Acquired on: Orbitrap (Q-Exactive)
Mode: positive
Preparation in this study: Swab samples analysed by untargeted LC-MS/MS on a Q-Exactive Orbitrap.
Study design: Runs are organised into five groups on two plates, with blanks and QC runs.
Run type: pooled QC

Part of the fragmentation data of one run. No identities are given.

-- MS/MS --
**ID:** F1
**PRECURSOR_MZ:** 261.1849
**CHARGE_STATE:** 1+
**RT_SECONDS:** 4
m/z	Intensity
261.1845	100
149.0233	63
116.0540	11
205.1244	8
172.8436	7
163.1134	5
114.8768	5

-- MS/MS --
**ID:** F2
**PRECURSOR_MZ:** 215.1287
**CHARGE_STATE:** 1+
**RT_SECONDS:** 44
m/z	Intensity
215.1289	100
84.9603	9
157.0260	9
176.9409	7
193.9500	5
204.9359	5
192.9506	4
194.9499	4
158.9299	2
95.0867	2
175.9384	1
99.0451	1
155.0723	1
100.1134	1
145.9305	1

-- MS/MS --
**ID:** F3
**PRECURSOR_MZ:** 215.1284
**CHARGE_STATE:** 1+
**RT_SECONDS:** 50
m/z	Intensity
215.1324	100
157.0260	31
176.9410	30
84.9602	30
193.9502	19
204.9370	16
158.9299	14
194.9517	13
192.9509	12
102.9716	4
121.9932	3
83.9801	3
202.1349	3
80.1137	3

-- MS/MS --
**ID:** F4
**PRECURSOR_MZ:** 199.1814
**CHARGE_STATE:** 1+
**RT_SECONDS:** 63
m/z	Intensity
128.9508	100
194.9435	57
146.9614	56
199.1805	56
158.9614	41
100.0761	40
135.9468	35
140.0471	31
176.9832	25
169.0493	23
153.9576	22
88.9696	18
155.9764	18
125.0040	15
177.9587	15
125.9621	7
114.9721	7
155.0718	7

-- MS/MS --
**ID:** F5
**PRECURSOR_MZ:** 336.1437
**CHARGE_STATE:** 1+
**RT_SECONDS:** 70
m/z	Intensity
336.1439	100
262.1072	41
234.1123	33
308.1536	9
318.1373	8
263.1148	8
235.1187	4
218.1190	4
319.1404	4
216.1035	4
200.1086	3
163.1005	3
244.0993	3
286.9409	2
260.2512	2
304.1222	2
248.1324	2
190.1255	2

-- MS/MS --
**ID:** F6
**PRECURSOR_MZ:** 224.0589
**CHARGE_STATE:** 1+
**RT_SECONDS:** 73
m/z	Intensity
90.9771	100
203.9411	41
220.9091	34
208.9451	20
109.1024	18
163.9412	16
192.9131	16
158.9644	13
109.0657	11
81.0709	11
199.9233	11
123.1179	10
207.1398	10
203.9242	10
184.9706	9
95.0502	9
202.9774	8
209.0574	8

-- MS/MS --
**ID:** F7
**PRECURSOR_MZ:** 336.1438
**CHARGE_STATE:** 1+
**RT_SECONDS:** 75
m/z	Intensity
336.1435	100
262.1070	58
234.1122	38
263.1114	13
308.1487	11
235.1194	6
318.1380	5
216.1050	5
290.1070	5
244.1005	4
300.1262	3
309.1567	2
188.1090	2
308.1176	2
200.1094	2
319.1414	1
318.7256	1
111.0058	1

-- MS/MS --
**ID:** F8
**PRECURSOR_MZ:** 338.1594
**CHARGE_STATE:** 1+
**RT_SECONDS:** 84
m/z	Intensity
338.1589	100
164.1095	26
258.1524	23
276.1631	20
230.1210	15
248.1322	14
152.1082	12
202.1252	7
229.1129	6
256.1003	5
212.1094	5
277.1650	5
294.1732	4
75.1013	4
263.7110	3

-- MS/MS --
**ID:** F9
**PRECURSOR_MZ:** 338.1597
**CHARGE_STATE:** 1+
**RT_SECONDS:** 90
m/z	Intensity
338.1591	100
164.1093	26
276.1593	19
258.1490	17
230.1210	10
212.1093	8
152.1082	7
256.0998	5
204.1046	4
202.1245	4
302.1453	3
248.1307	3
283.9400	3
315.8945	2
92.9992	2
165.1132	2

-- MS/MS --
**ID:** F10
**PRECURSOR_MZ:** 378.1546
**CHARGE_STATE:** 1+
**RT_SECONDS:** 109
m/z	Intensity
378.1544	100
151.1011	17
164.1084	2
152.1079	2
160.1126	2

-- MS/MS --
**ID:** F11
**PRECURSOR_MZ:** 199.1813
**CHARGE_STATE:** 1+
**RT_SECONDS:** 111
m/z	Intensity
128.9509	100
146.9613	66
199.1835	58
100.0771	41
135.9452	30
153.9559	29
158.9613	28
194.9434	24
140.0466	22
125.0041	19
88.9697	14
158.0048	14
125.9628	13
176.9736	12
177.9582	11
123.0820	10
155.9760	6
106.9932	6

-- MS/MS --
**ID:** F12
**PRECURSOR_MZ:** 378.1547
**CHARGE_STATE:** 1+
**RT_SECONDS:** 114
m/z	Intensity
378.1543	100
332.1178	27
360.1465	21
300.0913	20
346.1302	14
314.1055	14
274.1478	9
276.1259	8
256.0987	8
300.1264	7
122.9548	6
211.7734	6
242.2160	6
371.3095	6
89.8810	6
204.1057	6

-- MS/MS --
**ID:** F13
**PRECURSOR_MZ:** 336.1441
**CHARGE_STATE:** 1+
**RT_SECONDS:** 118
m/z	Intensity
229.1094	100
201.1149	68
275.1508	48
336.1444	37
274.1480	18
228.1050	15
202.1194	9
230.1156	8
276.1570	5
191.0968	4
271.0092	4
204.0204	3

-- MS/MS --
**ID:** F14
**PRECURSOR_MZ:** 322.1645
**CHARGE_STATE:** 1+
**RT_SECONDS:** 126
m/z	Intensity
163.0991	100
322.1650	61
290.1378	61
262.1441	29
291.1472	19
234.1161	18
206.9308	15
306.1382	14
224.9424	8
216.1039	8
164.1042	7
265.0892	6
217.1123	6
173.1215	6
244.0996	5
278.1749	5
127.0403	4
306.1064	4

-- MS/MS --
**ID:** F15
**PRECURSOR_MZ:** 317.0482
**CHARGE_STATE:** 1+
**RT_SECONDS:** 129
m/z	Intensity
317.0493	100
87.5514	49

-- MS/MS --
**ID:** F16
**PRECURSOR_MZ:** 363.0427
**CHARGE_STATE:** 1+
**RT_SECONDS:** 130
m/z	Intensity
353.0587	100
363.0430	54
335.0478	29
208.0392	23
354.0617	21
318.0971	16
226.0499	12
317.0434	8
180.0444	6
228.0655	6
256.0964	6
274.1078	5
336.0500	5
84.9602	5
344.0536	4
188.1074	4
355.0642	4
198.0558	4

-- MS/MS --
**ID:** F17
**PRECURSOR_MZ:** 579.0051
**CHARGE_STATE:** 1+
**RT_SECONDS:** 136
m/z	Intensity
344.9996	100
363.0100	29
579.0018	26
308.9853	12
272.0016	11
156.0114	11
346.0013	9
326.9947	9
347.0028	9
290.0163	7
231.9981	5
271.0343	4
344.9607	4
364.0164	4
108.0453	4
503.9619	2
301.0764	2
463.0111	2

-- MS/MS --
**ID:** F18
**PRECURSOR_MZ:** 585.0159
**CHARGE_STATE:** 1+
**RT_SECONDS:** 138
m/z	Intensity
314.9952	100
271.0314	48
156.0112	33
315.9978	13
108.0460	6
316.9964	5
271.0051	2
92.0507	2
548.8226	1
116.0289	1
583.0416	1
272.0363	1
159.8662	1

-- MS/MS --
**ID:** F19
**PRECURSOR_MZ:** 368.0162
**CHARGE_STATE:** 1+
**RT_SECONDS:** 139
m/z	Intensity
344.9994	100
363.0172	25
346.0087	20
106.0541	19
154.0884	19
126.0932	18
272.0037	8
290.0143	7
138.0930	6
347.0009	5
165.0562	5
237.0790	5
350.1287	5
362.9764	4
335.8359	4

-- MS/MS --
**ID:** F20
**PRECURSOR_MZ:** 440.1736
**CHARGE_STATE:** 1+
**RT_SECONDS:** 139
m/z	Intensity
440.1746	100
254.1406	10
253.1375	8
286.1333	5
225.1415	5
226.1489	3
269.1312	3
162.0927	3
345.0013	3
412.1472	2
225.1054	2
226.1124	2
255.1495	2
135.1056	2
140.0693	2
75.0172	1
100.8543	1

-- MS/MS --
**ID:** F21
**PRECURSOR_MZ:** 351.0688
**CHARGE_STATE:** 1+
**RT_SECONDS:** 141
m/z	Intensity
351.0688	100
205.0844	40
173.0948	33
90.9780	6
287.1118	5
174.0995	5
206.0890	2
230.1443	2
254.1608	1
133.8844	1

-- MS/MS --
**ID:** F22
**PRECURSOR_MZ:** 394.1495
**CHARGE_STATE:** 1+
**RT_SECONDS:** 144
m/z	Intensity
394.1493	100
376.1382	83
377.1492	18
149.0249	18
258.1158	15
150.0278	12
244.0977	9
216.1037	6
302.1046	6
140.1443	6
163.1004	5
345.0038	5
151.0301	5
274.1116	4
304.1197	4
303.1135	4
316.1245	3
232.0971	3

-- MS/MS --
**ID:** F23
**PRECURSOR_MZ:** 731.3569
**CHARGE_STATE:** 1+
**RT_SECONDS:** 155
m/z	Intensity
156.0113	100
285.0202	70
358.9889	48
287.0174	25
108.0446	20
360.9845	18
627.0009	13
377.0074	11
608.9928	11
606.9908	10
359.9969	10
340.9841	10
92.0508	9
157.0162	4
379.0001	4
286.0291	3
624.9980	3
381.9234	3

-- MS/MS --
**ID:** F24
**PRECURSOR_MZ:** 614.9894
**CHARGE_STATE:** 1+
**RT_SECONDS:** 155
m/z	Intensity
330.9813	100
328.9843	88
329.9868	26
331.9903	6
106.0540	5
156.0130	4
358.9931	3
613.0087	3
509.9925	3
91.9280	3
130.1637	3
225.7531	2
137.8818	2
273.8196	2

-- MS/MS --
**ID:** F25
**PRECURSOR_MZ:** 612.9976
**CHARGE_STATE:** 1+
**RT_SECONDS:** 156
m/z	Intensity
328.9844	100
330.9821	21
329.9869	10
106.0544	1
366.2400	1
215.1290	1
516.6176	1

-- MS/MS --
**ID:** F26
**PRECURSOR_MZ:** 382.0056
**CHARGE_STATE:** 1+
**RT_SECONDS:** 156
m/z	Intensity
358.9885	100
360.9856	28
376.9987	24
340.9829	12
359.9969	12
106.0540	8
379.0007	4
378.0066	4
108.0457	4
322.9677	3
268.0772	2
248.0112	2
342.9839	2
294.9924	2
307.7533	2
120.1519	2
99.9560	2
88.0875	2

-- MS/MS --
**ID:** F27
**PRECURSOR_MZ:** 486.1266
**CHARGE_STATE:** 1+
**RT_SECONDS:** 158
m/z	Intensity
486.1262	100
458.0945	12
279.1128	11
308.1508	11
340.1410	9
311.1024	8
307.1434	5
339.1403	5
280.1239	5
459.0991	4
323.1385	4
312.1137	3
160.1144	2
206.1207	2
341.1488	2
188.1094	2
309.1602	2
190.0881	2

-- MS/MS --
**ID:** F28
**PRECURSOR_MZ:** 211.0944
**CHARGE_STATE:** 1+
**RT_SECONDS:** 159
m/z	Intensity
91.0547	100
149.0596	33
211.0939	25
99.9882	13
105.0348	12
120.0818	11
88.0768	9
181.1029	7
189.0055	7
145.0441	7
195.1335	6
153.0922	6
81.0709	4
156.0121	4
99.0451	4
167.0724	4
200.9202	4
107.0868	4

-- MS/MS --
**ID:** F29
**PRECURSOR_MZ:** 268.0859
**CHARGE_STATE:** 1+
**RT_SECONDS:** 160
m/z	Intensity
245.0694	100
263.0799	51
227.0588	48
246.0771	10
245.0475	7
264.0880	7
105.0351	7
228.0649	5
209.0497	3
171.0343	3
189.0453	3
263.0549	3
181.1025	2
251.0411	2
215.0607	2
111.0819	2
229.0766	2
109.0666	2

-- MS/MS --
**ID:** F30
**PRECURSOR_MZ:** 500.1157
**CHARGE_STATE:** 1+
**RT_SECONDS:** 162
m/z	Intensity
500.1150	100
279.1128	15
308.1507	11
472.0834	11
311.1031	9
307.1438	9
339.1340	9
340.1408	7
323.1386	6
280.1192	5
473.0967	4
160.1145	4
474.0910	3
251.1576	3
188.1093	3
312.1100	3
218.1203	2
290.1434	1
